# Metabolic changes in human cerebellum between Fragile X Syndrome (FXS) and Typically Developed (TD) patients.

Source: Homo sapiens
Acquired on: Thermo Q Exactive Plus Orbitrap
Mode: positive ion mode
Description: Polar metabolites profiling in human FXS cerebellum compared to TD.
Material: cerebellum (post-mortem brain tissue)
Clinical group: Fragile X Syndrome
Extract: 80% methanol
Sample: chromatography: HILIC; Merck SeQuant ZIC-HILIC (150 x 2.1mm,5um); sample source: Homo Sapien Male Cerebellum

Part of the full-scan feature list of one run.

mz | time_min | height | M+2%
217.118 | 6.64 | 3.1e5 | -
310.176 | 6.66 | 4.0e5 | -
117.074 | 6.66 | 2.6e5 | -
227.114 | 6.66 | 1.8e5 | -
156.991 | 6.69 | 1.6e6 | -
104.071 | 6.71 | 6.4e5 | -
96.081 | 6.71 | 2.5e5 | -
74.097 | 6.74 | 8.5e6 | -
113.108 | 6.74 | 5.6e6 | -
171.113 | 6.74 | 1.8e6 | -
111.092 | 6.74 | 1.7e6 | -
137.046 | 6.74 | 1.4e6 | -
132.077 | 6.74 | 1.3e6 | -
130.159 | 6.74 | 1.2e6 | -
100.112 | 6.74 | 1.1e6 | -
139.123 | 6.74 | 9.1e5 | -
115.123 | 6.74 | 7.9e5 | -
129.102 | 6.74 | 7.3e5 | -
90.092 | 6.74 | 6.4e5 | -
114.067 | 6.74 | 6.3e5 | -
145.170 | 6.74 | 6.2e5 | -
104.107 | 6.74 | 5.8e5 | -
186.197 | 6.74 | 5.6e5 | -
167.154 | 6.74 | 5.5e5 | -
158.165 | 6.74 | 5.0e5 | -
184.181 | 6.74 | 4.5e5 | -
117.139 | 6.74 | 3.7e5 | -
118.123 | 6.74 | 3.4e5 | -
87.092 | 6.74 | 2.8e5 | -
89.080 | 6.74 | 2.5e5 | -
194.085 | 6.74 | 2.0e5 | -
156.150 | 6.74 | 1.8e5 | -
203.139 | 6.78 | 3.3e5 | -
116.071 | 6.81 | 3.1e7 | -
88.076 | 6.81 | 5.1e6 | -
171.113 | 6.81 | 1.2e6 | -
70.066 | 6.81 | 9.0e5 | -
104.071 | 6.81 | 5.9e5 | -
250.051 | 6.83 | 8.2e5 | 9
95.061 | 6.83 | 3.8e5 | -
198.089 | 6.83 | 1.7e5 | -
136.076 | 6.86 | 6.3e5 | -
189.123 | 6.86 | 2.3e5 | -
123.044 | 6.86 | 2.1e5 | -
182.081 | 6.88 | 3.7e6 | -
165.055 | 6.88 | 6.8e5 | -
104.071 | 6.96 | 5.6e5 | -
96.081 | 6.96 | 2.2e5 | -
122.081 | 6.98 | 3.8e6 | -
156.991 | 6.98 | 1.6e6 | -
218.114 | 6.98 | 2.0e5 | -
130.159 | 7.03 | 9.4e5 | -
111.092 | 7.03 | 5.1e5 | -
95.061 | 7.03 | 3.3e5 | -
229.155 | 7.05 | 2.9e5 | -
171.113 | 7.13 | 1.1e6 | -
90.092 | 7.13 | 4.7e5 | -
92.037 | 7.13 | 3.3e5 | -
162.113 | 7.15 | 3.6e7 | 1
88.076 | 7.15 | 5.0e6 | -
162.105 | 7.20 | 2.5e5 | -
213.123 | 7.22 | 6.5e5 | -
160.133 | 7.22 | 3.1e5 | 12
385.129 | 7.22 | 2.5e5 | -
146.118 | 7.25 | 5.1e5 | -
173.092 | 7.25 | 4.0e5 | -
88.076 | 7.27 | 5.0e6 | -
115.964 | 7.27 | 3.4e5 | -
244.129 | 7.27 | 2.8e5 | -
96.081 | 7.27 | 2.3e5 | -
115.123 | 7.30 | 4.7e5 | -
104.071 | 7.32 | 6.6e5 | -
75.100 | 7.39 | 3.8e5 | -
74.097 | 7.42 | 7.1e6 | -
72.081 | 7.42 | 4.0e5 | -
130.159 | 7.44 | 9.8e5 | -
203.103 | 7.44 | 2.3e5 | -
247.058 | 7.44 | 2.0e5 | -
74.097 | 7.47 | 7.0e6 | -
254.069 | 7.47 | 1.9e5 | -
111.092 | 7.54 | 4.8e5 | -
257.153 | 7.54 | 1.9e5 | -
88.076 | 7.56 | 4.6e6 | -
205.068 | 7.56 | 4.1e5 | -
262.128 | 7.56 | 3.2e5 | -
74.097 | 7.59 | 7.1e6 | -
174.957 | 7.59 | 1.8e5 | -
171.113 | 7.71 | 9.3e5 | -
111.092 | 7.71 | 4.8e5 | -
90.092 | 7.71 | 4.7e5 | -
247.140 | 7.74 | 4.7e5 | -
156.991 | 7.76 | 1.9e6 | -
122.081 | 7.78 | 3.5e6 | -
106.087 | 7.81 | 1.0e6 | -
176.092 | 7.81 | 2.4e5 | -
310.113 | 7.81 | 2.1e5 | -
113.108 | 7.83 | 3.1e6 | -
250.051 | 7.83 | 7.1e5 | 9
120.066 | 7.86 | 2.1e6 | -
72.081 | 7.86 | 4.3e5 | -
102.055 | 7.86 | 4.0e5 | -
114.092 | 7.86 | 2.5e5 | -
214.012 | 7.86 | 2.3e5 | -
74.097 | 7.88 | 8.1e6 | -
133.074 | 7.91 | 1.6e6 | -
74.097 | 7.93 | 7.8e6 | -
114.066 | 7.93 | 1.1e6 | -
136.022 | 7.93 | 2.9e5 | -
90.055 | 7.95 | 5.1e6 | -
133.074 | 7.98 | 8.8e6 | -
92.037 | 7.98 | 4.3e5 | -
115.051 | 7.98 | 2.1e5 | -
132.077 | 8.00 | 7.4e8 | -
133.080 | 8.00 | 3.4e7 | -
114.066 | 8.03 | 3.1e6 | -
133.080 | 8.05 | 3.6e7 | -
90.055 | 8.05 | 9.8e6 | -
132.073 | 8.05 | 6.1e6 | 8
132.072 | 8.05 | 5.7e6 | 8
263.146 | 8.05 | 3.9e6 | -
132.066 | 8.05 | 1.0e6 | -
132.029 | 8.05 | 1.0e6 | -
154.059 | 8.05 | 8.6e5 | -
296.066 | 8.05 | 4.8e5 | -
389.179 | 8.05 | 4.4e5 | -
170.033 | 8.05 | 4.1e5 | -
258.110 | 8.07 | 1.4e7 | -
132.083 | 8.07 | 4.0e6 | -
132.086 | 8.07 | 1.7e6 | -
132.084 | 8.07 | 1.4e6 | -
280.092 | 8.07 | 9.0e5 | -
132.126 | 8.07 | 8.7e5 | -
343.164 | 8.07 | 8.0e5 | -
104.107 | 8.07 | 5.9e5 | -
136.048 | 8.07 | 5.2e5 | -
113.108 | 8.10 | 3.0e6 | -
74.097 | 8.12 | 8.3e6 | -
132.061 | 8.12 | 1.1e6 | -
132.095 | 8.12 | 8.4e5 | -
132.087 | 8.12 | 6.7e5 | -
129.066 | 8.15 | 9.8e6 | -
83.061 | 8.15 | 8.8e5 | -
230.096 | 8.15 | 1.9e5 | -
264.119 | 8.15 | 1.7e5 | -
147.076 | 8.17 | 2.7e7 | -
130.050 | 8.17 | 1.4e7 | 2
191.040 | 8.19 | 3.0e5 | -
101.071 | 8.22 | 4.4e5 | -
147.070 | 8.22 | 3.1e5 | -
244.023 | 8.24 | 2.7e5 | -
152.032 | 8.24 | 1.7e5 | -
130.050 | 8.27 | 2.7e7 | -
84.045 | 8.27 | 4.1e6 | -
169.058 | 8.27 | 2.0e6 | -
185.032 | 8.27 | 5.7e5 | 9
146.092 | 8.27 | 5.1e5 | -
90.092 | 8.27 | 4.8e5 | -
147.076 | 8.29 | 4.0e7 | 1
74.097 | 8.29 | 7.5e6 | -
171.076 | 8.29 | 7.6e5 | -
148.073 | 8.29 | 3.3e5 | -
89.080 | 8.29 | 2.4e5 | -
151.048 | 8.29 | 2.2e5 | -
122.081 | 8.31 | 2.9e6 | -
126.022 | 8.31 | 2.5e6 | 5
146.093 | 8.31 | 5.3e5 | -
133.061 | 8.31 | 4.4e5 | -
148.004 | 8.31 | 2.0e5 | -
169.986 | 8.34 | 2.1e5 | -
272.172 | 8.34 | 2.0e5 | -
74.097 | 8.39 | 7.4e6 | -
333.169 | 8.39 | 1.8e5 | -
261.144 | 8.41 | 1.7e5 | -
122.081 | 8.44 | 3.0e6 | -
114.092 | 8.44 | 2.4e5 | -
74.097 | 8.48 | 7.3e6 | -
104.071 | 8.48 | 3.5e6 | -
130.159 | 8.48 | 9.3e5 | -
90.092 | 8.48 | 4.6e5 | -
88.076 | 8.51 | 4.9e6 | -
87.045 | 8.51 | 2.1e6 | -
86.061 | 8.51 | 1.8e6 | -
75.100 | 8.51 | 3.6e5 | -
190.071 | 8.53 | 6.1e5 | -
113.108 | 8.58 | 2.5e6 | -
104.071 | 8.61 | 1.8e7 | -
156.991 | 8.61 | 1.9e6 | -
256.093 | 8.61 | 3.5e5 | -
86.061 | 8.63 | 3.6e6 | -
105.074 | 8.63 | 8.2e5 | -
87.045 | 8.66 | 4.2e6 | -
133.076 | 8.66 | 2.3e5 | -
132.077 | 8.68 | 3.8e5 | -
106.050 | 8.70 | 6.4e5 | -
102.055 | 8.70 | 5.7e5 | -
214.012 | 8.70 | 1.9e5 | -
88.076 | 8.73 | 4.8e6 | -
192.024 | 8.73 | 2.8e5 | -
365.105 | 8.73 | 2.7e5 | -
122.081 | 8.75 | 3.6e6 | -
100.112 | 8.75 | 6.8e5 | -
333.169 | 8.75 | 2.5e5 | -
250.051 | 8.78 | 2.0e6 | 9
95.061 | 8.78 | 3.1e5 | -
254.019 | 8.78 | 3.1e5 | -
245.007 | 8.78 | 2.8e5 | -
118.061 | 8.78 | 2.4e5 | -
140.986 | 8.78 | 1.9e5 | -
373.015 | 8.78 | 1.7e5 | -
130.050 | 8.80 | 6.5e6 | 1
216.063 | 8.80 | 2.3e6 | 1
234.077 | 8.80 | 9.8e5 | -
238.045 | 8.80 | 7.7e5 | -
156.077 | 8.80 | 7.6e5 | -
351.033 | 8.80 | 3.1e5 | -
198.053 | 8.80 | 2.5e5 | -
171.076 | 8.80 | 2.0e5 | -
148.060 | 8.83 | 2.5e7 | 1
122.081 | 8.83 | 3.7e6 | -
84.045 | 8.83 | 2.7e6 | -
102.055 | 8.83 | 1.1e6 | -
246.156 | 8.83 | 7.8e5 | -
90.092 | 8.83 | 4.4e5 | -
72.081 | 8.83 | 3.5e5 | -
134.045 | 8.83 | 3.4e5 | -
133.076 | 8.83 | 2.6e5 | -
74.097 | 8.85 | 7.4e6 | -
222.029 | 8.85 | 3.7e5 | -
262.051 | 8.85 | 3.3e5 | -
272.172 | 8.85 | 3.3e5 | -
83.061 | 8.85 | 3.2e5 | -
244.165 | 8.85 | 1.7e5 | -
184.073 | 8.87 | 2.1e7 | 1
176.103 | 8.87 | 2.7e6 | 1
176.055 | 8.87 | 6.2e5 | -
206.055 | 8.87 | 6.0e5 | -
198.085 | 8.87 | 5.0e5 | -
198.037 | 8.87 | 3.9e5 | -
92.037 | 8.87 | 3.3e5 | -
214.059 | 8.87 | 3.0e5 | -
158.045 | 8.87 | 2.0e5 | -
367.139 | 8.87 | 1.7e5 | -
159.076 | 8.90 | 1.7e6 | -
218.150 | 8.90 | 3.9e5 | -
220.019 | 8.90 | 2.9e5 | -
104.071 | 8.92 | 4.8e5 | -
276.166 | 8.92 | 1.8e5 | -
452.217 | 8.95 | 1.7e5 | -
134.045 | 8.97 | 9.3e5 | -
223.119 | 8.97 | 3.4e5 | -
228.028 | 8.97 | 2.5e5 | -
272.017 | 8.97 | 1.7e5 | -
241.129 | 8.99 | 5.8e6 | 1
156.077 | 8.99 | 5.0e6 | -
110.072 | 8.99 | 7.2e5 | -
230.991 | 8.99 | 5.2e5 | 44
187.001 | 8.99 | 2.9e5 | -
74.097 | 9.04 | 6.7e6 | -
263.111 | 9.04 | 2.3e5 | -
219.098 | 9.07 | 1.7e5 | -
90.092 | 9.09 | 4.4e5 | -
123.041 | 9.19 | 3.4e5 | -
144.982 | 9.19 | 2.0e5 | -
232.129 | 9.21 | 6.4e5 | -
90.092 | 9.21 | 4.8e5 | -
123.055 | 9.21 | 2.5e5 | -
104.071 | 9.24 | 3.6e5 | -
88.076 | 9.29 | 4.9e6 | -
245.113 | 9.29 | 1.9e5 | -
74.097 | 9.41 | 7.4e6 | -
156.991 | 9.41 | 2.2e6 | -
90.092 | 9.41 | 4.6e5 | -
130.159 | 9.43 | 7.3e5 | -
104.071 | 9.46 | 3.4e5 | -
241.031 | 9.48 | 2.6e5 | -
74.097 | 9.51 | 7.5e6 | -
132.077 | 9.51 | 1.2e6 | -
89.080 | 9.53 | 2.6e5 | -
158.986 | 9.56 | 8.6e5 | -
142.026 | 9.58 | 5.0e5 | -
72.081 | 9.58 | 2.5e5 | -
164.008 | 9.58 | 2.2e5 | -
74.097 | 9.63 | 7.5e6 | -
104.107 | 9.63 | 1.9e6 | -
90.092 | 9.63 | 4.5e5 | -
113.108 | 9.70 | 2.4e6 | -
232.140 | 9.70 | 1.9e5 | -
90.092 | 9.73 | 5.1e5 | -
118.087 | 9.73 | 3.8e5 | -
104.071 | 9.73 | 3.6e5 | -
95.061 | 9.73 | 3.1e5 | -
233.149 | 9.75 | 2.0e5 | -
104.107 | 9.78 | 2.7e7 | -
122.081 | 9.78 | 3.5e6 | -
234.077 | 9.78 | 1.2e6 | 4
250.051 | 9.78 | 8.1e5 | 8
203.053 | 9.78 | 4.0e5 | -
72.081 | 9.78 | 3.0e5 | -
278.994 | 9.78 | 2.5e5 | -
278.017 | 9.78 | 2.2e5 | -
223.075 | 9.78 | 1.9e5 | -
74.097 | 9.80 | 7.6e6 | -
88.076 | 9.80 | 5.2e6 | -
233.113 | 9.80 | 3.6e5 | -
104.111 | 9.82 | 2.3e5 | -
74.097 | 9.85 | 7.3e6 | -
104.107 | 9.87 | 2.8e7 | -
83.061 | 9.87 | 2.7e5 | -
114.092 | 9.90 | 2.6e5 | -
130.159 | 9.95 | 7.1e5 | -
111.092 | 9.95 | 4.1e5 | -
88.076 | 9.99 | 5.0e6 | -
90.092 | 9.99 | 4.4e5 | -
83.061 | 9.99 | 3.0e5 | -
156.991 | 10.02 | 2.0e6 | -
88.076 | 10.04 | 5.2e6 | -
123.041 | 10.04 | 3.2e5 | -
236.957 | 10.07 | 1.9e5 | -
95.061 | 10.12 | 2.9e5 | -
142.948 | 10.12 | 1.7e5 | -
104.107 | 10.14 | 1.6e6 | -
118.087 | 10.24 | 3.6e5 | -
90.092 | 10.34 | 4.7e5 | -
74.097 | 10.36 | 6.8e6 | -
122.081 | 10.41 | 2.8e6 | -
155.154 | 10.41 | 1.8e5 | -
305.098 | 10.43 | 2.8e6 | 2
350.156 | 10.43 | 1.9e6 | 2
148.061 | 10.43 | 8.3e5 | -
327.080 | 10.43 | 6.4e5 | -
343.054 | 10.43 | 2.5e5 | -
90.092 | 10.46 | 4.4e5 | -
75.101 | 10.46 | 3.0e5 | -
122.081 | 10.48 | 2.7e6 | -
104.071 | 10.48 | 3.6e5 | -
74.097 | 10.53 | 7.3e6 | -
203.150 | 10.53 | 6.7e5 | -
90.092 | 10.56 | 4.9e5 | -
111.092 | 10.56 | 3.9e5 | -
118.087 | 10.56 | 3.5e5 | -
123.041 | 10.58 | 3.2e5 | -
133.076 | 10.58 | 2.6e5 | -
95.061 | 10.65 | 2.8e5 | -
74.097 | 10.68 | 7.2e6 | -
156.991 | 10.75 | 2.1e6 | -
122.081 | 10.78 | 2.3e6 | -
90.092 | 10.82 | 4.6e5 | -
95.061 | 10.87 | 2.7e5 | -
88.076 | 10.92 | 5.1e6 | -
130.159 | 11.02 | 7.3e5 | -
74.097 | 11.04 | 6.7e6 | -
136.022 | 11.09 | 2.4e5 | -
89.080 | 11.14 | 2.4e5 | -
122.081 | 11.19 | 2.3e6 | -
90.092 | 11.19 | 4.7e5 | -
118.087 | 11.22 | 3.6e5 | -
104.071 | 11.22 | 3.0e5 | -
95.061 | 11.26 | 2.9e5 | -
156.991 | 11.34 | 2.1e6 | -
83.061 | 11.34 | 3.0e5 | -
74.097 | 11.36 | 7.2e6 | -
122.081 | 11.39 | 2.2e6 | -
122.081 | 11.51 | 2.1e6 | -
156.991 | 11.51 | 2.1e6 | -
90.092 | 11.53 | 4.5e5 | -
89.080 | 11.65 | 2.4e5 | -
123.041 | 11.68 | 3.3e5 | -
74.097 | 11.73 | 7.4e6 | -
113.108 | 11.73 | 1.9e6 | -
90.092 | 11.73 | 4.7e5 | -
161.129 | 11.75 | 2.5e5 | -
74.097 | 11.77 | 7.3e6 | -
158.986 | 11.77 | 8.5e5 | -
122.081 | 11.82 | 2.2e6 | -
90.092 | 11.89 | 4.8e5 | -
95.061 | 11.92 | 2.9e5 | -
74.097 | 12.02 | 6.7e6 | -
158.986 | 12.16 | 8.7e5 | -
130.159 | 12.16 | 6.7e5 | -
123.041 | 12.16 | 3.1e5 | -
74.097 | 12.21 | 7.1e6 | -
156.991 | 12.23 | 2.1e6 | -
113.108 | 12.23 | 1.9e6 | -
133.076 | 12.33 | 2.7e5 | -
74.097 | 12.40 | 7.4e6 | -
88.076 | 12.40 | 5.0e6 | -
90.092 | 12.43 | 4.8e5 | -
122.081 | 12.48 | 2.2e6 | -
111.092 | 12.48 | 3.8e5 | -
147.113 | 12.50 | 1.3e6 | -
130.086 | 12.50 | 6.1e5 | -
84.081 | 12.50 | 1.9e5 | -
113.108 | 12.52 | 2.0e6 | -
130.159 | 12.52 | 7.0e5 | -
250.051 | 12.55 | 2.9e5 | -
74.097 | 12.64 | 6.9e6 | -
111.092 | 12.72 | 3.8e5 | -
123.041 | 12.72 | 3.2e5 | -
133.076 | 12.77 | 2.8e5 | -
83.061 | 12.77 | 2.7e5 | -
